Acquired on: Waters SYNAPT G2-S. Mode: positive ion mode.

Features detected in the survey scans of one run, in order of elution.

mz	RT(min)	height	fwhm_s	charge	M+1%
253.105	2.27	6.0e2	11	-	-
186.091	2.27	5.4e2	12	-	-
288.125	2.27	4.8e2	9	-	-
121.029	2.29	6.8e3	3	-	-
173.117	2.29	5.9e3	5	-	-
351.137	2.29	5.5e3	10	1	21
266.138	2.29	4.6e3	6	-	-
211.144	2.29	4.1e3	3	-	-
330.227	2.29	3.6e3	3	-	-
373.126	2.29	2.5e3	4	-	-
352.196	2.29	2.5e3	3	-	-
274.107	2.29	1.9e3	4	-	-
316.120	2.29	1.2e3	5	-	-
383.131	2.29	1.0e3	5	-	-
253.118	2.29	1.0e3	3	-	-
258.133	2.29	8.5e2	5	-	-
162.022	2.29	5.1e2	13	-	-
134.061	2.29	4.6e2	14	-	-
425.210	2.29	4.3e2	5	-	-
327.202	2.31	4.3e3	4	-	-
187.086	2.31	3.8e3	3	-	-
239.125	2.31	3.7e3	6	-	-
181.122	2.31	2.6e3	5	-	-
159.092	2.31	1.9e3	4	-	-
103.055	2.31	1.7e3	3	-	-
259.109	2.31	1.6e3	4	-	-
151.075	2.31	1.5e3	5	-	-
212.128	2.31	1.4e3	10	-	-
176.071	2.31	1.1e3	7	-	-
301.121	2.31	6.6e2	15	-	-
542.218	2.31	5.9e2	9	-	-
139.074	2.32	4.3e3	6	-	-
371.131	2.32	4.1e3	5	-	-
452.154	2.32	3.5e3	6	-	-
126.066	2.32	2.3e3	3	-	-
328.211	2.32	1.5e3	3	-	-
167.070	2.32	1.4e3	4	-	-
269.172	2.32	1.4e3	5	-	-
331.137	2.32	1.4e3	7	-	-
399.108	2.32	1.1e3	5	-	-
120.045	2.32	9.3e2	4	-	-
262.109	2.32	9.1e2	5	-	-
196.133	2.32	4.9e2	6	-	-
326.196	2.34	3.4e3	7	-	-
195.100	2.34	1.8e3	7	-	-
293.149	2.34	1.5e3	11	-	-
188.107	2.34	1.5e3	4	-	-
190.086	2.34	1.4e3	5	-	-
233.117	2.34	1.0e3	6	-	-
193.159	2.34	8.0e2	14	-	-
412.141	2.34	6.1e2	4	-	-
234.112	2.34	5.0e2	8	-	-
376.149	2.36	7.3e3	4	-	-
163.039	2.36	6.6e3	6	-	-
471.067	2.36	5.6e3	3	-	-
123.044	2.36	5.4e3	5	-	-
349.122	2.36	2.7e3	4	1	27
554.221	2.36	2.2e3	4	-	-
162.091	2.36	2.2e3	4	-	-
205.098	2.36	1.6e3	3	-	-
281.117	2.36	1.4e3	3	-	-
107.050	2.36	1.2e3	7	-	-
174.092	2.36	1.2e3	9	-	-
220.079	2.36	1.2e3	5	-	-
275.138	2.36	6.2e2	6	-	-
682.415	2.36	6.2e2	6	-	-
153.128	2.36	4.8e2	17	-	-
292.117	2.36	4.8e2	8	-	-
164.071	2.37	1.6e3	3	-	-
136.076	2.37	1.1e3	9	-	-
427.193	2.37	1.1e3	8	-	-
211.108	2.37	9.7e2	5	-	-
337.173	2.37	9.6e2	10	-	-
211.169	2.37	9.0e2	9	-	-
463.255	2.37	7.9e2	7	-	-
206.119	2.37	5.6e2	13	-	-
162.055	2.37	4.7e2	7	-	-
125.060	2.37	4.6e2	8	-	-
285.133	2.37	4.3e2	9	-	-
240.160	2.39	2.8e3	4	-	-
442.204	2.39	2.1e3	5	-	-
242.175	2.39	1.5e3	3	-	-
396.171	2.39	1.4e3	6	-	-
229.119	2.39	1.2e3	5	-	-
144.081	2.39	1.2e3	4	-	-
201.124	2.39	9.7e2	5	-	-
177.091	2.39	9.4e2	8	-	-
159.081	2.39	7.2e2	36	-	-
236.128	2.39	7.1e2	8	-	-
360.214	2.39	6.5e2	4	-	-
337.160	2.39	5.6e2	12	-	-
170.081	2.41	8.7e3	5	1	10
123.117	2.41	8.5e3	5	-	-
208.133	2.41	8.2e3	5	-	-
158.081	2.41	6.8e3	5	-	-
111.081	2.41	4.5e3	5	-	-
107.086	2.41	3.1e3	9	-	-
124.076	2.41	2.7e3	3	-	-
112.076	2.41	2.3e3	5	-	-
442.172	2.41	2.2e3	5	1	23
425.177	2.41	1.9e3	8	-	-
207.064	2.41	1.6e3	6	-	-
297.167	2.41	1.4e3	6	-	-
282.109	2.41	1.2e3	5	-	-
311.147	2.41	8.8e2	8	-	-
223.170	2.41	7.0e2	9	-	-
288.086	2.41	5.5e2	8	-	-
175.148	2.43	3.3e3	5	-	-
289.070	2.43	3.2e3	4	-	-
135.044	2.43	1.9e3	8	-	-
228.123	2.43	1.8e3	7	-	-
359.166	2.43	1.6e3	4	-	-
567.255	2.43	1.5e3	8	-	-
233.153	2.43	1.4e3	7	-	-
131.050	2.43	8.7e2	7	-	-
251.164	2.43	8.5e2	7	-	-
177.128	2.43	8.2e2	6	-	-
210.112	2.43	6.4e2	5	-	-
149.133	2.43	5.6e2	8	-	-
284.092	2.43	5.3e2	9	-	-
240.102	2.43	5.0e2	9	-	-
469.073	2.45	5.6e3	5	1	20
235.108	2.45	3.2e3	4	-	-
270.170	2.45	2.9e3	4	-	-
348.184	2.45	2.1e3	7	1	15
239.126	2.45	1.3e3	6	-	-
178.123	2.45	1.3e3	5	-	-
388.175	2.45	5.1e2	6	-	-
224.128	2.47	9.2e3	4	-	-
264.121	2.47	6.3e3	4	1	11
182.129	2.47	5.9e3	5	-	-
149.096	2.47	5.7e3	8	1	12
127.112	2.47	4.7e3	5	-	-
426.175	2.47	4.0e3	7	1	31
165.091	2.47	2.9e3	5	-	-
167.107	2.47	2.6e3	6	-	-
440.189	2.47	2.1e3	6	-	-
280.115	2.47	1.7e3	3	-	-
183.102	2.47	1.6e3	6	-	-
211.065	2.47	7.4e2	6	-	-
456.156	2.47	6.1e2	8	-	-
165.057	2.47	5.7e2	3	-	-
222.112	2.47	4.9e2	10	-	-
293.136	2.47	4.9e2	21	-	-
385.146	2.49	7.8e3	6	-	-
241.105	2.49	6.0e3	4	1	10
325.176	2.49	2.0e3	7	-	-
401.183	2.49	1.7e3	5	-	-
293.026	2.49	1.7e3	4	-	-
169.123	2.49	1.5e3	4	-	-
238.144	2.49	1.1e3	4	-	-
309.132	2.49	9.9e2	4	-	-
217.122	2.49	6.0e2	18	-	-
145.103	2.49	5.4e2	8	-	-
250.143	2.49	5.2e2	6	-	-
265.106	2.49	4.9e2	23	-	-
179.070	2.49	4.9e2	21	-	-
265.144	2.49	4.2e2	13	-	-
369.151	2.51	2.1e3	5	-	-
304.121	2.51	1.9e3	4	-	-
223.096	2.51	1.8e3	5	-	-
322.131	2.51	1.6e3	7	-	-
328.176	2.51	1.1e3	13	-	-
344.113	2.51	9.3e2	6	-	-
164.038	2.51	4.9e2	11	-	-
196.095	2.52	3.3e3	4	-	-
181.086	2.52	2.9e3	3	-	-
280.154	2.52	1.9e3	5	-	-
309.180	2.52	1.6e3	9	-	-
343.136	2.52	5.8e2	11	-	-
323.196	2.52	5.6e2	5	-	-
222.060	2.52	5.3e2	5	-	-
268.063	2.52	5.2e2	8	-	-
129.070	2.52	4.3e2	38	-	-
192.138	2.52	4.2e2	4	-	-
156.066	2.54	7.2e3	4	1	17
471.089	2.54	7.0e3	4	1	17
166.123	2.54	6.2e3	4	1	9
139.112	2.54	5.5e3	7	-	-
175.133	2.54	5.0e3	3	-	-
197.115	2.54	4.3e3	5	-	-
368.191	2.54	3.3e3	4	-	-
155.107	2.54	3.1e3	4	-	-
173.117	2.54	2.7e3	5	-	-
487.064	2.54	2.5e3	5	-	-
441.191	2.54	2.5e3	3	-	-
123.045	2.54	2.3e3	6	-	-
100.084	2.54	1.9e3	6	-	-
148.040	2.54	1.8e3	6	-	-
153.018	2.54	1.6e3	6	-	-
343.186	2.54	1.6e3	9	-	-
110.060	2.54	1.3e3	4	-	-
268.094	2.54	1.2e3	8	-	-
184.133	2.54	1.1e3	7	-	-
287.092	2.54	9.2e2	5	-	-
194.118	2.54	6.3e2	48	-	-
313.157	2.54	5.9e2	6	-	-
242.139	2.56	8.1e3	4	-	-
315.143	2.56	8.0e3	4	-	-
255.065	2.56	4.2e3	5	-	-
